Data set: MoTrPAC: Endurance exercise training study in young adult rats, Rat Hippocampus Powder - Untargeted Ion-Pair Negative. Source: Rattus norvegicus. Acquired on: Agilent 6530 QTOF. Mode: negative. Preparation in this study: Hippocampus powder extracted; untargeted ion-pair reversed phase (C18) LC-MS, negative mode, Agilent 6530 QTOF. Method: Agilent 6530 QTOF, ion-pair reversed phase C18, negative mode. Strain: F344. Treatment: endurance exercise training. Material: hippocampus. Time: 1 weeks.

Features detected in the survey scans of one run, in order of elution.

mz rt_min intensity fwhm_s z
200.057 2.41 1.5e3 10 -
725.177 2.41 1.5e3 10 -
523.059 2.41 1.4e3 8 -
570.139 2.41 1.3e3 20 -
818.381 2.41 1.3e3 6 -
569.093 2.41 1.2e3 8 -
700.228 2.41 1.2e3 6 -
653.205 2.41 1.2e3 9 -
472.125 2.43 3.8e3 13 1
631.219 2.43 3.6e3 10 1
110.025 2.43 2.9e3 9 -
662.187 2.43 2.7e3 10 -
412.113 2.43 2.4e3 10 -
605.159 2.43 2.0e3 22 -
111.021 2.43 2.0e3 8 -
674.140 2.43 2.0e3 6 -
831.220 2.43 1.7e3 10 -
827.219 2.43 1.7e3 8 -
115.921 2.43 1.6e3 10 -
574.095 2.43 1.5e3 14 -
294.095 2.43 1.4e3 23 -
543.125 2.43 1.4e3 15 -
431.084 2.43 1.2e3 7 -
371.188 2.43 1.2e3 15 -
771.298 2.43 1.2e3 6 -
656.173 2.43 1.2e3 6 -
682.252 2.43 1.1e3 12 -
540.044 2.44 2.7e3 10 -
288.077 2.44 2.4e3 23 -
432.073 2.44 2.0e3 11 -
347.047 2.44 1.5e3 17 -
528.067 2.44 1.5e3 15 -
583.153 2.44 1.5e3 12 -
707.202 2.44 1.5e3 8 -
428.076 2.44 1.4e3 5 -
500.127 2.44 1.4e3 11 -
492.095 2.44 1.3e3 9 -
787.135 2.44 1.3e3 7 -
676.135 2.44 1.1e3 10 -
509.113 2.46 4.8e3 9 1
401.051 2.46 3.7e3 12 -
512.079 2.46 3.4e3 14 1
576.110 2.46 3.1e3 13 -
117.929 2.46 3.0e3 14 -
572.100 2.46 2.9e3 12 -
132.924 2.46 2.9e3 13 -
536.059 2.46 2.1e3 12 -
696.126 2.46 2.0e3 10 -
585.099 2.46 1.7e3 11 -
545.045 2.46 1.6e3 9 -
594.078 2.46 1.6e3 11 -
378.117 2.46 1.6e3 8 -
809.244 2.46 1.6e3 9 -
436.092 2.46 1.5e3 8 -
807.178 2.46 1.3e3 10 -
592.081 2.46 1.3e3 7 -
565.032 2.46 1.3e3 10 -
630.114 2.46 1.2e3 5 -
554.128 2.48 4.9e3 14 -
543.051 2.48 3.2e3 9 -
560.145 2.48 2.1e3 15 -
588.062 2.48 2.0e3 14 -
658.110 2.48 1.7e3 10 -
416.017 2.48 1.6e3 15 -
577.105 2.48 1.2e3 7 -
738.173 2.48 1.2e3 10 -
134.048 2.49 2.6e3 10 -
610.050 2.49 2.5e3 5 -
616.078 2.49 1.5e3 8 -
429.050 2.49 1.5e3 17 -
516.990 2.49 1.3e3 17 -
99.926 2.51 2.3e3 17 -
612.043 2.51 1.4e3 8 -
710.038 2.51 1.2e3 10 -
441.006 2.53 3.1e3 15 -
407.068 2.53 2.0e3 17 -
523.008 2.53 1.8e3 11 -
443.000 2.53 1.7e3 9 -
483.054 2.53 1.7e3 17 -
498.016 2.53 1.6e3 6 -
587.041 2.53 1.5e3 5 -
1079.944 2.54 4.6e3 9 1
805.985 2.54 3.5e3 4 -
423.034 2.54 3.4e3 11 -
965.998 2.54 1.8e3 5 -
545.006 2.54 1.3e3 6 -
1062.018 2.56 3.1e3 5 -
505.035 2.56 2.7e3 12 -
1035.934 2.56 2.5e3 4 -
141.017 2.56 2.4e3 17 -
620.987 2.56 2.0e3 6 -
640.969 2.56 1.4e3 7 -
217.003 2.58 2.5e3 28 -
638.971 2.58 2.3e3 18 -
574.948 2.58 1.9e3 19 -
614.924 2.58 1.1e3 20 -
463.010 2.59 3.0e3 16 -
299.006 2.59 1.8e3 23 -
392.965 2.59 1.7e3 13 -
658.942 2.59 1.6e3 23 -
540.966 2.59 1.5e3 11 -
374.996 2.59 1.3e3 9 -
554.969 2.59 1.1e3 12 -
698.932 2.59 1.1e3 17 -
556.969 2.61 3.2e3 20 -
456.995 2.61 2.0e3 20 -
374.992 2.61 1.8e3 26 -
580.984 2.61 1.7e3 20 -
562.985 2.61 1.7e3 19 -
680.959 2.61 1.2e3 20 -
636.969 2.61 1.1e3 11 -
538.995 2.63 2.1e3 13 -
532.925 2.63 1.3e3 24 -
674.931 2.63 1.2e3 18 -
476.964 2.63 1.2e3 26 -
558.967 2.64 1.6e3 16 -
732.926 2.64 1.4e3 22 -
814.938 2.64 1.2e3 12 -
674.942 2.64 1.2e3 11 -
738.948 2.64 1.2e3 9 -
480.985 2.66 2.7e3 28 -
381.008 2.66 2.0e3 21 -
598.956 2.66 1.7e3 23 -
398.981 2.68 1.6e3 12 -
592.937 2.68 1.6e3 23 -
632.955 2.68 1.2e3 18 -
693.929 2.68 1.2e3 8 -
600.955 2.68 1.2e3 19 -
474.968 2.69 2.1e3 26 -
656.949 2.69 1.5e3 14 -
621.002 2.69 1.3e3 7 -
616.922 2.69 1.3e3 11 -
482.981 2.71 1.3e3 20 -
692.909 2.71 1.2e3 18 -
516.953 2.77 1.7e3 24 -
576.938 2.77 1.3e3 11 -
216.854 2.79 4.3e3 30 -
498.984 2.79 1.9e3 21 -
505.001 2.79 1.6e3 16 -
422.997 2.87 1.4e3 24 -
217.854 2.89 1.4e3 6 -
621.000 2.89 1.2e3 9 -
552.881 2.91 1.2e3 10 -
129.061 3.01 1.2e3 9 -
587.001 3.19 1.2e3 11 -
392.965 3.21 1.8e3 13 -
638.971 3.21 1.3e3 22 -
580.985 3.24 1.5e3 16 -
398.982 3.26 1.3e3 17 -
534.921 3.27 1.2e3 18 -
498.983 3.27 1.2e3 35 -
616.929 3.29 1.1e3 17 -
234.976 3.31 1.6e3 19 -
698.939 3.31 1.2e3 9 -
158.939 3.36 5.1e3 34 -
374.992 3.36 1.1e3 24 -
102.976 3.41 1.2e3 21 -
529.925 3.51 1.2e3 13 -
234.976 3.51 1.2e3 9 -
725.037 3.57 1.3e3 4 -
537.025 3.57 1.2e3 5 -
909.034 3.57 1.2e3 3 -
353.028 3.59 2.1e3 9 -
337.062 3.62 1.7e3 7 -
227.961 3.67 4.9e3 16 -
181.977 3.67 1.6e3 17 -
184.972 3.69 4.7e3 18 -
267.074 3.69 2.2e3 14 -
100.934 3.71 3.1e3 19 -
216.961 3.71 1.7e3 18 -
293.099 3.71 1.4e3 11 -
128.036 3.74 4.9e3 11 -
349.019 3.74 2.2e3 20 -
98.025 3.74 1.8e3 13 -
315.081 3.76 4.5e3 28 -
165.961 3.76 1.2e3 16 -
133.924 3.79 1.6e3 7 -
246.973 3.81 4.1e3 19 -
247.972 3.81 1.6e3 17 -
366.999 3.82 5.3e3 20 1
478.099 3.82 1.7e3 20 -
243.977 3.82 1.4e3 16 -
131.916 3.82 1.3e3 9 -
436.109 3.84 1.5e3 24 -
535.155 3.86 1.2e3 10 -
718.017 3.94 1.9e3 6 1
678.064 3.94 1.7e3 5 1
700.044 3.94 1.7e3 9 1
346.012 3.94 1.5e3 27 -
740.000 3.94 1.2e3 5 1
371.000 3.94 1.2e3 10 -
500.082 3.94 1.2e3 18 -
515.045 3.96 2.0e3 16 -
537.027 3.96 1.7e3 7 -
722.026 3.96 1.2e3 7 -
707.062 3.96 1.2e3 6 -
1079.941 3.97 1.4e3 20 -
216.854 4.02 2.1e3 8 -
118.926 4.06 1.2e3 10 -
529.923 4.07 1.3e3 9 -
130.945 4.09 2.4e3 8 -
217.003 4.09 1.1e3 8 -
141.017 4.09 1.1e3 9 -
102.976 4.09 1.1e3 12 -
158.939 4.11 5.0e3 10 -
1037.931 4.12 2.9e3 22 1
199.851 4.14 1.2e3 14 -
194.906 4.16 1.2e3 13 -
698.213 4.24 1.5e3 6 -
303.016 4.24 1.4e3 11 -
601.071 4.26 1.4e3 8 -
415.121 4.27 2.0e3 7 1
88.041 4.27 1.4e3 7 -
322.985 4.29 1.1e3 8 -
100.934 4.31 4.2e3 10 -
472.998 4.31 2.0e3 15 1
317.980 4.31 2.0e3 8 -
622.001 4.31 2.0e3 11 -
125.966 4.32 4.7e3 10 -
320.988 4.32 3.4e3 10 -
303.014 4.34 1.3e3 19 -
318.986 4.35 1.7e3 12 -
458.034 4.35 1.1e3 11 -
442.069 4.39 1.5e3 21 -
498.173 4.45 2.9e3 9 1
365.135 4.45 2.1e3 12 1
1038.934 4.49 1.3e3 24 -
216.854 4.57 1.5e3 25 -
199.851 4.57 1.5e3 23 -
1040.039 4.62 2.1e3 28 -
940.000 4.64 1.2e3 12 -
217.003 4.65 1.9e3 8 -
117.930 4.65 1.5e3 18 -
552.976 4.65 1.2e3 11 -
351.133 4.67 1.8e3 6 -
322.061 4.69 1.5e3 12 -
164.072 4.69 1.4e3 7 -
527.094 4.69 1.2e3 6 -
246.075 4.69 1.2e3 11 -
504.039 4.69 1.1e3 12 -
118.925 4.70 2.0e3 39 -
509.123 4.70 1.7e3 7 -
486.067 4.70 1.2e3 10 -
501.023 4.70 1.1e3 9 -
1037.931 4.72 3.9e3 35 -
1033.990 4.72 2.5e3 15 -
141.017 4.72 1.5e3 38 -
1122.957 4.72 1.2e3 14 -
982.021 4.74 1.5e3 56 -
982.994 4.74 1.4e3 9 -
130.944 4.75 2.6e3 25 -
102.976 4.77 2.6e3 34 -
159.940 4.77 1.4e3 37 -
652.178 4.84 1.8e3 14 -
365.919 4.85 1.3e3 20 -
660.052 4.87 1.2e3 19 -
975.207 4.89 3.5e3 10 1
620.138 4.89 1.7e3 11 -
627.017 4.89 1.6e3 15 1
634.154 4.89 1.3e3 18 1
600.032 4.89 1.1e3 7 -
569.103 4.90 4.9e3 13 1
603.040 4.92 2.2e3 14 -
997.190 4.92 1.9e3 10 1
1013.154 4.92 1.2e3 9 -
529.924 4.94 2.1e3 12 -
474.967 4.94 1.1e3 29 -
645.089 4.95 2.2e3 12 -
134.895 4.95 2.0e3 14 -
585.072 4.95 1.2e3 14 -
556.970 5.05 1.4e3 9 -
650.929 5.09 1.1e3 14 -
1051.947 5.15 1.6e3 38 -
560.994 5.19 1.2e3 14 -
544.978 5.20 2.9e3 13 -
891.115 5.22 3.3e3 10 1
913.093 5.24 1.7e3 9 -
467.036 5.25 2.3e3 9 -
557.985 5.25 2.0e3 12 -
543.022 5.25 1.7e3 14 -
558.991 5.25 1.4e3 16 -
742.148 5.25 1.3e3 7 -
545.978 5.25 1.2e3 12 -
579.969 5.27 1.4e3 11 -
234.977 5.27 1.4e3 15 -
982.995 5.27 1.2e3 13 -
566.956 5.29 1.2e3 9 -
517.966 5.30 1.2e3 11 -
429.949 5.34 1.5e3 10 -
447.922 5.34 1.3e3 38 -
623.884 5.35 1.3e3 13 -
511.951 5.35 1.1e3 39 -
779.121 5.37 1.5e3 5 -
333.059 5.40 3.2e3 7 -
234.975 5.40 1.2e3 5 -
241.012 5.45 2.1e3 8 -
1079.941 5.47 1.8e3 28 -
595.936 5.52 3.3e3 3 -
135.030 5.52 2.1e3 14 -
433.040 5.52 1.3e3 8 -
557.953 5.52 1.2e3 5 -
517.976 5.54 3.4e3 5 -
569.067 5.54 2.8e3 6 1
696.970 5.54 2.3e3 6 -
449.974 5.54 2.0e3 4 -
369.007 5.54 1.5e3 4 -
598.942 5.54 1.4e3 8 -
469.036 5.55 2.0e3 6 -
599.995 5.55 1.8e3 6 -
483.077 5.55 1.7e3 5 -
347.026 5.57 4.9e3 6 -
189.004 5.57 4.1e3 8 -
499.966 5.57 3.3e3 7 -
777.034 5.57 1.4e3 5 -
601.003 5.57 1.4e3 4 -
142.999 5.59 5.0e3 10 -
471.052 5.59 2.1e3 5 -
117.020 5.59 1.9e3 7 -
365.036 5.59 1.9e3 9 -
254.990 5.59 1.6e3 5 -
730.925 5.59 1.2e3 6 -
417.948 5.60 3.0e3 12 -
59.015 5.60 2.0e3 13 -
628.884 5.60 1.9e3 8 -
444.092 5.60 1.3e3 6 -
115.004 5.62 2.3e3 12 -
447.014 5.62 1.2e3 15 -
830.926 5.64 2.4e3 10 1
399.939 5.64 2.1e3 19 -
630.903 5.64 1.9e3 7 -
401.953 5.64 1.6e3 15 -
403.969 5.64 1.4e3 10 -
89.025 5.64 1.1e3 13 -
632.912 5.65 3.1e3 10 1
808.944 5.65 2.0e3 10 1
828.914 5.65 2.0e3 10 -
238.996 5.65 1.9e3 11 -
565.036 5.65 1.3e3 12 -
596.944 5.67 3.6e3 20 -
796.974 5.67 1.6e3 10 -
373.039 5.69 2.3e3 10 -
112.989 5.69 1.9e3 14 -
563.021 5.69 1.1e3 7 -
645.122 5.70 1.8e3 9 1
99.009 5.70 1.4e3 22 -
798.986 5.70 1.1e3 11 -
898.000 5.70 1.1e3 6 -
647.137 5.72 2.9e3 8 1
351.057 5.72 2.6e3 10 -
738.201 5.72 2.6e3 6 1
723.975 5.72 1.7e3 10 1
471.104 5.72 1.3e3 10 -
895.982 5.72 1.2e3 11 -
174.015 5.72 1.2e3 25 -
815.036 5.72 1.1e3 7 -
511.028 5.74 5.1e3 10 1
1109.306 5.74 1.3e3 8 1
516.007 5.74 1.2e3 8 -
531.126 5.74 1.2e3 10 -
462.032 5.75 1.7e3 8 -
721.967 5.75 1.6e3 9 1
690.024 5.75 1.4e3 11 1
699.039 5.75 1.2e3 5 -
422.927 5.79 2.1e3 15 -
1023.977 5.84 3.5e3 10 -
385.061 5.84 1.5e3 7 -
401.058 5.85 1.6e3 8 -
87.009 5.87 3.2e3 8 -
367.052 5.87 1.7e3 6 -
57.035 5.87 1.3e3 10 -
147.030 5.89 4.0e3 8 -
129.020 5.89 3.8e3 18 -
522.107 5.89 2.9e3 4 -
310.202 5.89 2.6e3 4 -
540.117 5.89 1.7e3 4 -
553.036 5.89 1.5e3 4 -
966.002 5.89 1.1e3 14 -
102.976 5.90 5.1e3 6 -
948.291 5.90 3.1e3 5 -
576.131 5.90 3.0e3 4 -
1135.333 5.90 2.4e3 6 1
535.027 5.90 1.8e3 5 -
738.163 5.90 1.7e3 4 -
429.059 5.92 4.9e3 5 1
383.046 5.92 1.3e3 6 -
526.036 5.93 2.4e3 3 -
298.023 5.93 1.5e3 5 -
1130.031 5.93 1.2e3 5 -
722.990 5.95 4.7e3 5 -
504.053 5.95 3.2e3 4 -
820.966 5.95 2.6e3 5 -
602.029 5.95 2.0e3 3 -
343.020 5.95 2.0e3 7 -
1112.022 5.95 1.3e3 5 -
625.013 5.95 1.2e3 6 -
541.789 5.97 4.8e3 4 -
888.632 5.97 4.0e3 5 -
443.813 5.97 2.7e3 4 -
444.820 5.97 2.2e3 5 -
790.653 5.97 2.1e3 4 -
